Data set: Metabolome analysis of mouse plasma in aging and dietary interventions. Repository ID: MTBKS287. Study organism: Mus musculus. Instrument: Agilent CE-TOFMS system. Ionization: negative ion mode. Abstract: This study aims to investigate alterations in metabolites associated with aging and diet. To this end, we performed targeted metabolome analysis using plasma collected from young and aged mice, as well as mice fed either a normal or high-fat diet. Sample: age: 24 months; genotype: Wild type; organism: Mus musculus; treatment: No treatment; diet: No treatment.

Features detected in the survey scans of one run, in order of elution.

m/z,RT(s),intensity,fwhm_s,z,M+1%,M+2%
61.390,530,1.9e3,9,-,-,-
208.945,531,1.7e3,7,-,-,-
206.927,531,1.6e3,5,-,-,-
118.640,531,1.7e3,11,-,-,-
118.767,531,1.7e3,7,-,-,-
98.960,532,6.7e3,5,-,-,-
196.920,532,5.7e3,3,-,-,-
124.955,532,3.2e3,5,-,-,-
79.956,532,2.3e3,7,-,-,-
124.040,532,2.1e3,13,-,-,-
66.001,532,1.3e3,4,-,-,-
121.810,533,1.4e3,5,-,-,-
119.981,533,6.6e3,5,-,-,-
61.755,533,1.5e3,6,-,-,-
60.292,535,5.3e3,5,-,-,-
94.018,535,4.7e3,5,-,-,-
91.038,535,1.9e3,5,-,-,-
77.023,535,1.5e3,14,-,-,-
94.990,535,3.3e3,39,-,-,-
120.664,535,3.1e3,7,-,-,-
194.983,535,3.0e3,4,-,-,-
106.024,535,1.8e3,9,-,-,-
118.349,536,1.8e3,4,-,-,-
60.917,537,2.7e3,7,-,-,-
121.496,537,1.7e3,5,-,-,-
61.185,537,2.4e3,7,-,-,-
65.998,537,1.8e3,5,-,-,-
58.686,538,4.3e3,8,-,-,-
58.740,538,4.2e3,6,-,-,-
60.690,539,3.4e3,5,-,-,-
61.436,539,1.9e3,4,-,-,-
66.001,539,1.4e3,4,-,-,-
60.184,540,6.9e3,17,-,-,-
60.428,541,4.2e3,5,-,-,-
122.046,541,2.6e3,7,-,-,-
92.436,541,2.3e3,6,-,-,-
118.248,541,1.9e3,5,-,-,-
180.087,541,1.3e3,301,-,-,-
120.172,542,6.9e3,15,-,-,-
120.459,542,4.2e3,10,-,-,-
